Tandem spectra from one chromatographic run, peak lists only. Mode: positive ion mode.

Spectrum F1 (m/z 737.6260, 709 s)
365.1046|24; 439.2777|8; 481.3917|19; 482.3978|8; 489.3308|9; 511.3260|9; 698.9786|7; 699.2220|13; 699.4739|12; 699.7109|13;
721.2342|15; 734.5488|28; 735.4919|70; 735.5508|20; 735.7471|150; 735.9059|9; 735.9955|136; 737.6271|1000

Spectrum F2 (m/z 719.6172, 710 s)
132.1042|8; 365.1028|16; 437.3606|24; 495.2652|22; 551.3342|19; 555.8598|8; 607.3971|23; 663.4552|18; 685.4379|12; 685.5151|10;
685.9980|12; 699.2261|19; 704.2624|9; 716.0414|30; 716.5339|19; 717.5513|89; 719.6160|1000

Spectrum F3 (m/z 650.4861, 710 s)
297.2778|33; 333.1890|55; 365.1049|74; 380.2607|19; 438.2881|19; 496.3324|21; 522.8643|19; 612.4006|20; 647.4366|43; 647.4889|48;
648.1077|24; 648.4597|21; 648.4926|26; 648.8282|21; 650.4845|1000

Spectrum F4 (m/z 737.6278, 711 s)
117.0931|10; 365.1055|12; 453.8024|6; 468.3006|7; 481.3791|11; 704.6609|6; 733.5435|7; 734.5521|19; 735.0234|8; 735.5010|63;
735.7458|117; 735.9049|7; 735.9972|92; 737.6272|1000

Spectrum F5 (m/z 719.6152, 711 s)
365.0526|10; 365.1019|20; 437.3670|22; 685.5001|10; 686.0016|9; 698.9774|8; 699.2214|15; 699.4727|20; 699.9781|9; 716.0414|9;
716.5317|22; 717.0308|13; 717.5476|85; 719.6153|1000

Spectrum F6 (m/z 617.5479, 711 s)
289.9353|20; 291.9412|20; 365.1076|39; 393.9730|42; 395.9637|19; 413.9829|34; 415.9737|20; 455.9879|59; 475.9869|40; 477.9901|65;
540.0050|202; 558.0168|60; 614.4629|22; 615.4785|323; 615.5826|334; 617.5488|1000

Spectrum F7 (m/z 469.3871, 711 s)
466.5361|581; 467.5392|229; 469.3884|1000

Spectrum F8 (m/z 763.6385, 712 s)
101.0715|38; 184.0710|11; 240.2326|42; 241.2391|15; 365.1056|55; 431.7981|10; 438.2837|18; 475.2992|15; 481.3875|9; 494.0128|10;
496.3351|9; 525.3427|11; 552.6887|11; 614.3954|9; 721.2438|12; 741.4626|10; 746.5074|19; 746.7616|31; 747.0012|22; 747.2662|18;
759.6478|11; 760.0590|46; 760.5592|28; 760.6435|25; 761.5726|99; 761.7336|9; 762.0107|12; 763.6434|1000

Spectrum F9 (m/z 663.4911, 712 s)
169.1941|11; 289.1606|12; 323.2957|35; 333.1868|37; 334.1981|10; 365.1012|42; 402.2561|12; 409.2513|10; 522.3636|26; 522.8609|16;
551.3282|12; 660.5141|51; 660.9906|14; 661.4954|47; 663.4904|1000

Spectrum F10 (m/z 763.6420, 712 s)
101.0725|12; 117.0923|8; 184.0725|21; 240.2317|32; 241.2387|9; 365.1075|27; 409.2680|7; 438.2872|13; 447.2886|7; 481.3793|12;
482.3964|7; 496.3254|13; 533.6754|8; 554.3721|16; 583.3937|8; 583.9003|8; 721.2383|9; 746.5026|9; 746.7578|31; 747.0032|20;
747.2585|10; 760.0481|21; 760.5032|9; 760.5571|19; 760.6035|15; 761.0560|9; 761.5767|63; 763.6432|1000

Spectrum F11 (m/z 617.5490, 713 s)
331.9534|38; 365.1133|41; 393.9683|44; 413.9718|25; 415.9700|26; 455.9871|51; 475.9919|37; 477.9890|150; 540.0046|223; 558.0195|66;
614.4630|34; 614.9821|36; 615.4796|412; 615.5799|543; 617.5477|1000

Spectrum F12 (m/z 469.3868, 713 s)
466.5356|368; 467.5359|252; 469.3857|1000

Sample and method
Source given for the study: food metagenome
Acquired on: maXis
Preparation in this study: Standard ethanol extraction of liquid foods; C18 reversed-phase UHPLC on a Bruker maXis Impact, positive polarity data-dependent MS/MS.
Extract: ethanol
Material: Salad_dressing_NFS_for_salads
Method: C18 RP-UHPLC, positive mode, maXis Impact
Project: GFOP - Food - Plate8 normalLQ
Keywords: Global FoodOmics, GFOP, food, beverage, liquid, metabolome
Repository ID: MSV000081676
